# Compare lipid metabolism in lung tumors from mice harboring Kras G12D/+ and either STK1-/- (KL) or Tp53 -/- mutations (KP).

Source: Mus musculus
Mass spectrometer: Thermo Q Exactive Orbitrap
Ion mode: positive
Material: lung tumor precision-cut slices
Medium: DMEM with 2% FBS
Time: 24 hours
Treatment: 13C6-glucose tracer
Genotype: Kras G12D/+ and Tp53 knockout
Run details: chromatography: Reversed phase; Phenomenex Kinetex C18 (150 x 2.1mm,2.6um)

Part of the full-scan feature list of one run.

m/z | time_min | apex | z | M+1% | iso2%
1511.136 | 11.52 | 2.3e6 | 1 | 73 | -
873.584 | 11.52 | 1.8e6 | - | - | -
1557.136 | 11.52 | 1.5e6 | - | - | -
721.632 | 11.52 | 1.2e6 | 1 | 64 | -
1414.169 | 11.52 | 1.1e6 | - | - | -
727.653 | 11.52 | 1.0e6 | - | - | -
641.513 | 11.52 | 8.9e5 | 1 | 54 | -
864.639 | 11.52 | 8.6e5 | - | - | -
741.529 | 11.52 | 7.7e5 | - | - | -
712.527 | 11.53 | 2.6e6 | 1 | 29 | -
1416.175 | 11.53 | 1.3e6 | 1 | 77 | 106
1561.149 | 11.53 | 7.7e5 | - | - | -
717.514 | 11.54 | 3.8e6 | - | - | -
613.555 | 11.54 | 1.5e6 | 1 | 50 | -
870.599 | 11.54 | 1.2e6 | - | - | -
779.589 | 11.54 | 9.5e5 | - | - | -
685.563 | 11.54 | 7.1e5 | - | - | -
690.544 | 11.55 | 4.2e6 | 1 | 45 | 13
579.534 | 11.55 | 2.4e6 | 1 | 29 | -
723.640 | 11.55 | 1.6e6 | 1 | 48 | -
774.594 | 11.55 | 1.6e6 | 1 | 47 | -
874.587 | 11.55 | 1.1e6 | - | - | -
726.650 | 11.55 | 9.6e5 | - | - | -
1536.144 | 11.55 | 9.1e5 | - | - | -
776.580 | 11.55 | 8.6e5 | - | - | -
763.575 | 11.55 | 8.0e5 | - | - | -
661.527 | 11.56 | 6.9e6 | 1 | 28 | -
1424.156 | 11.56 | 5.4e6 | 1 | 47 | 40
582.544 | 11.56 | 4.7e6 | 1 | 39 | 20
792.554 | 11.56 | 3.4e6 | 1 | 58 | -
520.508 | 11.56 | 1.7e6 | - | - | -
1434.190 | 11.56 | 1.7e6 | 1 | 73 | 76
868.589 | 11.56 | 1.4e6 | 1 | 54 | -
1560.099 | 11.56 | 1.4e6 | - | - | -
1558.138 | 11.56 | 1.2e6 | 1 | 53 | -
1424.066 | 11.56 | 1.2e6 | 1 | 65 | -
1590.126 | 11.56 | 1.2e6 | - | - | -
885.616 | 11.56 | 1.1e6 | - | - | -
1565.117 | 11.56 | 1.1e6 | - | - | -
1533.134 | 11.56 | 1.0e6 | - | - | -
1568.133 | 11.56 | 9.9e5 | - | - | -
538.519 | 11.56 | 8.6e5 | - | - | -
1462.084 | 11.56 | 5.3e6 | 1 | 91 | -
700.573 | 11.57 | 5.6e6 | 1 | 54 | 11
688.581 | 11.57 | 4.9e6 | 1 | 35 | -
865.579 | 11.57 | 3.7e6 | 1 | 46 | -
882.606 | 11.57 | 3.3e6 | 1 | 61 | -
795.603 | 11.57 | 3.1e6 | 1 | 44 | 53
793.596 | 11.57 | 2.6e6 | 1 | 77 | -
1450.196 | 11.57 | 2.0e6 | - | - | -
1496.119 | 11.57 | 1.9e6 | 1 | 103 | 94
682.561 | 11.57 | 1.8e6 | 1 | 52 | -
810.600 | 11.57 | 1.2e6 | - | - | -
1444.176 | 11.58 | 3.9e6 | - | - | -
1436.071 | 11.58 | 2.7e6 | 1 | 91 | -
791.590 | 11.58 | 2.5e6 | - | - | -
792.593 | 11.58 | 2.4e6 | - | - | -
790.587 | 11.58 | 2.2e6 | - | - | -
795.563 | 11.58 | 1.5e6 | 1 | 36 | -
769.597 | 11.58 | 1.4e6 | - | - | -
1561.101 | 11.58 | 1.2e6 | 1 | 51 | -
762.542 | 11.58 | 1.1e6 | - | - | -
521.512 | 11.58 | 9.8e5 | - | - | -
1478.137 | 11.58 | 8.5e5 | - | - | -
1545.132 | 11.58 | 7.1e5 | - | - | -
815.532 | 11.59 | 1.4e6 | - | - | -
1506.155 | 11.59 | 7.8e5 | - | - | -
1540.112 | 11.60 | 2.7e6 | - | - | -
1452.202 | 11.60 | 1.8e6 | 1 | 73 | 79
1519.077 | 11.60 | 1.3e6 | 1 | 117 | 75
817.568 | 11.60 | 1.2e6 | - | - | -
1451.199 | 11.60 | 1.2e6 | - | - | -
736.638 | 11.61 | 4.1e6 | - | - | -
1536.099 | 11.61 | 3.3e6 | 1 | 85 | -
1445.178 | 11.61 | 2.9e6 | 1 | 106 | 77
789.583 | 11.61 | 1.8e6 | - | - | -
1447.048 | 11.61 | 1.7e6 | - | - | -
1453.095 | 11.61 | 1.5e6 | - | - | -
670.480 | 11.61 | 1.3e6 | - | - | -
1455.213 | 11.61 | 7.8e5 | 1 | 130 | 104
737.641 | 11.62 | 5.3e6 | - | - | -
812.522 | 11.62 | 1.9e6 | 1 | 68 | -
1524.142 | 11.62 | 8.4e5 | - | - | -
743.569 | 11.62 | 6.7e5 | - | - | -
655.566 | 11.63 | 5.4e6 | 1 | 57 | 33
935.632 | 11.63 | 2.2e6 | 1 | 38 | 47
888.013 | 11.63 | 1.5e6 | 2 | 165 | -
744.494 | 11.63 | 1.1e6 | - | - | -
751.549 | 11.63 | 9.7e5 | - | - | -
1477.095 | 11.63 | 9.5e5 | - | - | -
771.563 | 11.63 | 5.1e6 | 1 | 37 | 19
932.622 | 11.63 | 3.7e6 | 1 | 57 | 39
721.499 | 11.63 | 2.9e6 | - | - | -
658.576 | 11.63 | 2.2e6 | 1 | 49 | -
918.605 | 11.63 | 1.5e6 | 1 | 61 | -
753.556 | 11.63 | 1.4e6 | - | - | -
1448.051 | 11.63 | 1.3e6 | 1 | 43 | -
536.165 | 11.63 | 9.3e5 | - | - | -
1508.162 | 11.63 | 9.3e5 | - | - | -
1775.021 | 11.63 | 9.0e5 | 1 | 116 | -
737.549 | 11.63 | 7.3e5 | - | - | -
791.532 | 11.64 | 4.4e6 | 1 | 44 | -
915.595 | 11.64 | 2.4e6 | 1 | 72 | -
512.197 | 11.64 | 2.2e6 | - | - | -
800.610 | 11.64 | 2.1e6 | - | - | -
1444.037 | 11.64 | 2.0e6 | 1 | 87 | -
795.593 | 11.64 | 2.0e6 | - | - | -
667.501 | 11.64 | 2.0e6 | - | - | -
1450.084 | 11.64 | 1.7e6 | 1 | 77 | -
814.984 | 11.64 | 1.6e6 | 2 | 86 | -
1454.098 | 11.64 | 1.6e6 | - | - | -
1263.830 | 11.64 | 1.1e6 | 1 | 67 | -
1483.096 | 11.64 | 8.5e5 | - | - | -
764.541 | 11.64 | 8.0e5 | - | - | -
788.522 | 11.65 | 7.3e6 | 1 | 49 | -
608.560 | 11.65 | 7.1e6 | 1 | 36 | 21
664.491 | 11.65 | 4.5e6 | 1 | 33 | -
738.541 | 11.65 | 4.2e6 | 1 | 43 | -
1512.099 | 11.65 | 3.6e6 | 1 | 109 | -
777.564 | 11.65 | 2.5e6 | 1 | 44 | -
1496.087 | 11.65 | 2.4e6 | 1 | 98 | -
1563.117 | 11.65 | 1.0e6 | - | - | -
1470.051 | 11.65 | 7.9e5 | - | - | -
781.574 | 11.65 | 7.1e5 | - | - | -
815.562 | 11.66 | 7.0e6 | 1 | 27 | -
1491.108 | 11.66 | 6.8e6 | 1 | 79 | 48
1488.095 | 11.66 | 5.4e6 | - | - | -
720.495 | 11.66 | 5.3e6 | - | - | -
736.584 | 11.66 | 4.8e6 | 1 | 51 | -
657.235 | 11.66 | 3.0e6 | 1 | 32 | -
972.734 | 11.66 | 1.5e6 | 1 | 65 | -
826.558 | 11.66 | 1.5e6 | - | - | -
704.523 | 11.66 | 1.4e6 | - | - | -
726.507 | 11.66 | 1.4e6 | - | - | -
802.598 | 11.66 | 1.2e6 | 1 | 64 | -
778.535 | 11.66 | 1.1e6 | - | - | -
1628.963 | 11.66 | 9.8e5 | 1 | 67 | -
771.604 | 11.66 | 9.8e5 | - | - | -
676.528 | 11.66 | 8.4e5 | - | - | -
523.472 | 11.66 | 8.2e5 | - | - | -
773.611 | 11.66 | 7.1e5 | - | - | -
770.601 | 11.66 | 7.0e5 | - | - | -
794.590 | 11.67 | 4.3e6 | - | - | -
641.303 | 11.67 | 2.6e6 | 1 | 27 | -
889.016 | 11.67 | 1.4e6 | - | - | -
801.613 | 11.67 | 1.3e6 | 1 | 54 | -
971.788 | 11.67 | 1.2e6 | - | - | -
864.573 | 11.67 | 1.1e6 | - | - | -
702.506 | 11.67 | 1.0e6 | - | - | -
1565.125 | 11.67 | 1.0e6 | 1 | 111 | -
880.587 | 11.67 | 9.9e5 | 1 | 84 | -
805.608 | 11.67 | 7.6e5 | - | - | -
846.753 | 11.67 | 7.4e5 | - | - | -
767.531 | 11.68 | 7.0e6 | - | - | -
766.528 | 11.68 | 2.1e6 | - | - | -
1580.111 | 11.68 | 1.8e6 | 1 | 96 | 53
678.543 | 11.68 | 1.4e6 | 1 | 52 | -
818.569 | 11.68 | 1.3e6 | 1 | 59 | -
837.595 | 11.68 | 1.1e6 | - | - | -
857.637 | 11.68 | 9.2e5 | - | - | -
859.758 | 11.68 | 7.3e5 | - | - | -
1519.128 | 11.69 | 2.6e6 | - | - | -
891.594 | 11.69 | 1.1e6 | - | - | -
1473.067 | 11.69 | 1.0e6 | 1 | 77 | 105
946.784 | 11.69 | 8.0e5 | - | - | -
536.503 | 11.70 | 7.2e6 | 1 | 35 | -
743.532 | 11.70 | 4.5e6 | - | - | -
716.558 | 11.70 | 3.5e6 | - | - | -
524.530 | 11.70 | 1.4e6 | - | - | -
843.584 | 11.70 | 1.3e6 | - | - | -
1521.137 | 11.70 | 1.1e6 | - | - | -
908.621 | 11.70 | 9.3e5 | - | - | -
1479.107 | 11.70 | 9.1e5 | - | - | -
755.629 | 11.70 | 6.7e6 | 1 | 67 | 108
752.619 | 11.70 | 5.2e6 | - | - | -
794.570 | 11.70 | 3.5e6 | 1 | 53 | 26
672.495 | 11.70 | 2.1e6 | 1 | 38 | -
631.566 | 11.70 | 2.0e6 | - | - | -
1544.088 | 11.70 | 1.3e6 | 1 | 84 | 106
842.581 | 11.70 | 1.1e6 | - | - | -
788.559 | 11.70 | 9.6e5 | - | - | -
634.575 | 11.70 | 9.5e5 | - | - | -
1470.193 | 11.70 | 7.6e5 | - | - | -
1522.104 | 11.71 | 7.3e6 | 1 | 97 | -
753.623 | 11.71 | 5.8e6 | - | - | -
714.542 | 11.71 | 3.5e6 | 1 | 51 | -
1435.120 | 11.71 | 3.1e6 | 1 | 83 | -
763.657 | 11.71 | 2.2e6 | - | - | -
1428.042 | 11.71 | 2.2e6 | 1 | 53 | 46
798.584 | 11.71 | 8.7e5 | - | - | -
754.626 | 11.72 | 4.8e6 | - | - | -
1491.190 | 11.72 | 2.4e6 | 1 | 83 | 62
746.512 | 11.72 | 1.5e6 | - | - | -
759.643 | 11.73 | 5.9e6 | 1 | 48 | 68
698.513 | 11.74 | 3.1e6 | - | - | -
1495.204 | 11.74 | 1.2e6 | - | - | -
717.561 | 11.74 | 1.0e6 | - | - | -
770.570 | 11.76 | 3.9e6 | 1 | 38 | -
1490.186 | 11.76 | 2.9e6 | - | - | -
797.580 | 11.76 | 1.8e6 | - | - | -
856.584 | 11.76 | 1.7e6 | - | - | -
1422.053 | 11.76 | 5.3e6 | 1 | 78 | -
702.545 | 11.76 | 1.6e6 | - | - | -
770.509 | 11.76 | 1.5e6 | - | - | -
717.631 | 11.76 | 1.1e6 | - | - | -
773.579 | 11.77 | 2.9e6 | - | - | -
1425.063 | 11.77 | 2.6e6 | - | - | -
699.514 | 11.77 | 1.9e6 | - | - | -
858.754 | 11.77 | 1.6e6 | - | - | -
701.543 | 11.77 | 1.6e6 | - | - | -
757.543 | 11.78 | 3.6e6 | 1 | 30 | -
900.801 | 11.78 | 2.8e6 | - | - | -
859.594 | 11.78 | 1.4e6 | - | - | -
762.600 | 11.78 | 1.4e6 | - | - | -
704.522 | 11.78 | 9.4e5 | - | - | -
698.533 | 11.78 | 9.4e5 | - | - | -
756.538 | 11.78 | 8.7e5 | - | - | -
840.574 | 11.79 | 5.5e6 | 1 | 80 | -
703.549 | 11.79 | 1.8e6 | - | - | -
1427.071 | 11.79 | 1.4e6 | - | - | -
700.540 | 11.79 | 1.4e6 | - | - | -
768.580 | 11.79 | 1.2e6 | - | - | -
728.523 | 11.79 | 8.6e5 | - | - | -
924.801 | 11.80 | 3.5e6 | - | - | -
822.600 | 11.80 | 2.9e6 | 1 | 56 | -
970.785 | 11.80 | 2.3e6 | 1 | 59 | -
846.753 | 11.80 | 1.4e6 | 1 | 65 | -
549.487 | 11.80 | 1.4e6 | - | - | -
774.711 | 11.80 | 9.2e5 | - | - | -
693.516 | 11.81 | 6.3e6 | 1 | 40 | -
766.574 | 11.81 | 6.0e6 | - | - | -
1424.059 | 11.81 | 2.6e6 | - | - | -
946.785 | 11.81 | 2.4e6 | 1 | 53 | -
699.538 | 11.81 | 1.1e6 | - | - | -
1621.161 | 11.82 | 1.1e6 | - | - | -
816.602 | 11.83 | 7.5e6 | - | - | -
814.595 | 11.83 | 5.8e6 | - | - | -
828.550 | 11.83 | 4.9e6 | 1 | 46 | -
1496.066 | 11.83 | 2.9e6 | 1 | 67 | -
704.557 | 11.83 | 1.8e6 | - | - | -
768.553 | 11.83 | 1.1e6 | - | - | -
798.584 | 11.83 | 7.8e5 | - | - | -
1452.100 | 11.83 | 5.7e6 | 1 | 90 | 55
1455.109 | 11.83 | 4.6e6 | 1 | 55 | 27
1597.164 | 11.83 | 2.0e6 | - | - | -
831.561 | 11.83 | 1.3e6 | 1 | 67 | -
814.575 | 11.83 | 9.9e5 | - | - | -
727.560 | 11.83 | 8.8e5 | - | - | -
1527.107 | 11.84 | 4.7e6 | - | - | -
727.577 | 11.84 | 1.8e6 | - | - | -
724.528 | 11.84 | 1.4e6 | - | - | -
739.617 | 11.84 | 1.3e6 | - | - | -
774.555 | 11.84 | 1.2e6 | - | - | -
1599.169 | 11.84 | 1.1e6 | - | - | -
1474.076 | 11.84 | 8.6e5 | - | - | -
804.550 | 11.85 | 4.1e6 | - | - | -
1529.116 | 11.85 | 3.5e6 | 1 | 78 | 36
801.632 | 11.85 | 3.4e6 | - | - | -
777.565 | 11.85 | 2.7e6 | 1 | 45 | 81
1601.174 | 11.85 | 2.3e6 | 1 | 63 | 80
728.580 | 11.85 | 2.2e6 | - | - | -
776.561 | 11.85 | 2.1e6 | - | - | -
775.559 | 11.85 | 2.1e6 | - | - | -
1573.090 | 11.85 | 1.4e6 | 1 | 102 | -
1504.163 | 11.85 | 1.0e6 | - | - | -
1505.122 | 11.86 | 7.2e6 | 1 | 76 | 39
1549.091 | 11.86 | 5.2e6 | 1 | 82 | -
731.590 | 11.86 | 3.2e6 | - | - | -
730.587 | 11.86 | 2.7e6 | - | - | -
1484.135 | 11.86 | 2.5e6 | 1 | 69 | -
734.600 | 11.86 | 1.6e6 | - | - | -
945.773 | 11.86 | 9.8e5 | - | - | -
731.574 | 11.86 | 6.8e5 | - | - | -
1503.109 | 11.87 | 6.6e6 | - | - | -
1546.084 | 11.87 | 3.8e6 | 1 | 91 | 68
1487.139 | 11.87 | 1.5e6 | 1 | 81 | -
1487.077 | 11.87 | 1.3e6 | - | - | -
805.554 | 11.88 | 2.2e6 | - | - | -
737.610 | 11.88 | 1.8e6 | - | - | -
697.566 | 11.88 | 1.7e6 | - | - | -
773.551 | 11.88 | 1.3e6 | - | - | -
623.503 | 11.88 | 1.0e6 | - | - | -
802.635 | 11.88 | 1.0e6 | - | - | -
781.577 | 11.88 | 9.8e5 | - | - | -
1480.075 | 11.89 | 2.0e6 | 1 | 101 | 76
734.511 | 11.89 | 1.0e6 | - | - | -
1528.108 | 11.90 | 4.0e6 | - | - | -
698.569 | 11.90 | 4.0e6 | 1 | 59 | 87
694.555 | 11.90 | 3.4e6 | - | - | -
702.582 | 11.90 | 2.9e6 | - | - | -
1464.154 | 11.90 | 1.1e6 | - | - | -
1423.093 | 11.90 | 7.3e5 | - | - | -
1448.107 | 11.90 | 4.6e6 | 1 | 98 | -
1472.108 | 11.90 | 2.6e6 | 1 | 140 | -
1535.128 | 11.90 | 1.3e6 | 1 | 88 | 95
1503.162 | 11.90 | 1.2e6 | - | - | -
1486.141 | 11.90 | 1.1e6 | - | - | -
1452.123 | 11.91 | 3.7e6 | - | - | -
1534.130 | 11.91 | 7.4e5 | - | - | -
696.562 | 11.92 | 3.0e6 | - | - | -
750.557 | 11.92 | 2.1e6 | - | - | -
1510.123 | 11.92 | 1.7e6 | 1 | 101 | -
1457.139 | 11.92 | 1.3e6 | 1 | 76 | 79
1480.036 | 11.93 | 6.7e6 | 1 | 68 | 39
753.566 | 11.93 | 5.5e6 | - | - | -
1504.112 | 11.93 | 5.3e6 | - | - | -
755.574 | 11.93 | 5.0e6 | 1 | 35 | 50
772.527 | 11.93 | 3.1e6 | 1 | 73 | -
749.553 | 11.93 | 2.5e6 | - | - | -
1462.023 | 11.93 | 1.7e6 | 1 | 96 | 53
1504.035 | 11.93 | 1.0e6 | - | - | -
763.507 | 11.93 | 9.0e5 | - | - | -
1538.137 | 11.93 | 7.3e5 | - | - | -
1459.048 | 11.94 | 6.0e6 | - | - | -
1451.120 | 11.94 | 6.0e6 | - | - | -
1483.047 | 11.94 | 5.0e6 | 1 | 77 | 36
1453.130 | 11.94 | 4.8e6 | 1 | 87 | -
1462.063 | 11.94 | 2.0e6 | - | - | -
602.513 | 11.94 | 1.6e6 | - | - | -
1424.104 | 11.94 | 1.2e6 | - | - | -
607.566 | 11.94 | 9.5e5 | - | - | -
751.560 | 11.95 | 4.8e6 | 1 | 67 | -
729.566 | 11.95 | 4.0e6 | 1 | 55 | 75
599.503 | 11.95 | 4.0e6 | 1 | 52 | -
842.626 | 11.95 | 3.5e6 | 1 | 35 | -
1432.037 | 11.95 | 3.2e6 | 1 | 103 | 33
725.552 | 11.95 | 2.5e6 | 1 | 54 | -
728.562 | 11.95 | 2.1e6 | - | - | -
724.549 | 11.95 | 1.8e6 | - | - | -
1472.067 | 11.95 | 1.7e6 | 1 | 74 | -
1435.047 | 11.95 | 1.6e6 | 1 | 76 | -
707.609 | 11.95 | 1.0e6 | - | - | -
1438.027 | 11.95 | 1.0e6 | 1 | 124 | -
845.637 | 11.95 | 9.6e5 | - | - | -
1618.163 | 11.95 | 9.3e5 | - | - | -
578.513 | 11.95 | 9.2e5 | - | - | -
1614.145 | 11.95 | 8.3e5 | 1 | 89 | -
1456.038 | 11.96 | 7.1e6 | 1 | 101 | 59
575.503 | 11.96 | 4.1e6 | 1 | 44 | -
727.559 | 11.96 | 2.8e6 | - | - | -
648.496 | 11.96 | 2.7e6 | 1 | 41 | -
747.546 | 11.96 | 1.9e6 | 1 | 70 | -
1448.067 | 11.96 | 9.7e5 | 1 | 111 | -
731.542 | 11.96 | 9.3e5 | - | - | -
710.512 | 11.97 | 4.6e6 | 1 | 43 | -
1460.051 | 11.97 | 4.0e6 | 1 | 50 | -
704.599 | 11.97 | 1.7e6 | 1 | 65 | -
1460.149 | 11.97 | 1.2e6 | 1 | 83 | 107
750.533 | 11.97 | 1.2e6 | - | - | -
699.515 | 11.97 | 1.0e6 | - | - | -
836.599 | 11.97 | 5.7e6 | - | - | -
754.572 | 11.97 | 3.9e6 | - | - | -
700.586 | 11.97 | 2.6e6 | 1 | 59 | 103
698.580 | 11.97 | 2.4e6 | 1 | 57 | -
741.583 | 11.97 | 1.5e6 | - | - | -
706.606 | 11.97 | 9.9e5 | - | - | -
712.559 | 11.97 | 9.8e5 | - | - | -
800.579 | 11.97 | 9.8e5 | - | - | -
1440.038 | 11.97 | 7.1e5 | - | - | -
727.538 | 11.98 | 2.4e6 | 1 | 38 | -
738.505 | 11.98 | 1.8e6 | 1 | 46 | -
825.641 | 11.98 | 1.3e6 | - | - | -
1505.135 | 11.99 | 3.2e6 | - | - | -
698.512 | 11.99 | 2.7e6 | - | - | -
757.606 | 11.99 | 1.7e6 | - | - | -
819.622 | 11.99 | 1.5e6 | - | - | -
818.621 | 11.99 | 1.4e6 | - | - | -
1619.171 | 11.99 | 1.4e6 | 1 | 102 | 65
770.569 | 11.99 | 1.3e6 | - | - | -
814.558 | 11.99 | 1.2e6 | - | - | -
778.575 | 11.99 | 1.1e6 | - | - | -
627.535 | 11.99 | 1.1e6 | - | - | -
1557.152 | 11.99 | 9.5e5 | 1 | 128 | -
650.512 | 11.99 | 8.4e5 | - | - | -
686.511 | 11.99 | 7.8e5 | - | - | -
1595.169 | 12.00 | 4.2e6 | 1 | 88 | 58
1551.110 | 12.00 | 3.0e6 | 1 | 72 | -
1531.145 | 12.00 | 2.7e6 | - | - | -
1507.138 | 12.00 | 2.4e6 | 1 | 122 | -
821.629 | 12.00 | 2.0e6 | - | - | -
1506.050 | 12.00 | 1.8e6 | 1 | 112 | -
836.543 | 12.00 | 1.7e6 | - | - | -
755.599 | 12.00 | 1.6e6 | - | - | -
820.625 | 12.00 | 1.5e6 | - | - | -
823.635 | 12.00 | 1.5e6 | - | - | -
1537.178 | 12.00 | 1.1e6 | - | - | -
1575.114 | 12.00 | 1.1e6 | - | - | -
523.600 | 12.00 | 8.9e5 | - | - | -
1512.173 | 12.00 | 8.3e5 | - | - | -
1204.776 | 12.00 | 7.1e5 | - | - | -
1533.153 | 12.01 | 2.3e6 | 1 | 72 | 64
924.801 | 12.01 | 1.4e6 | - | - | -
760.614 | 12.01 | 1.3e6 | - | - | -
830.567 | 12.01 | 1.3e6 | - | - | -
1187.750 | 12.01 | 1.3e6 | - | - | -
1616.159 | 12.01 | 1.2e6 | 1 | 107 | -
823.747 | 12.01 | 8.6e5 | - | - | -
763.625 | 12.01 | 8.1e5 | - | - | -
750.544 | 12.02 | 2.8e6 | - | - | -
1474.124 | 12.02 | 2.8e6 | 1 | 92 | 84
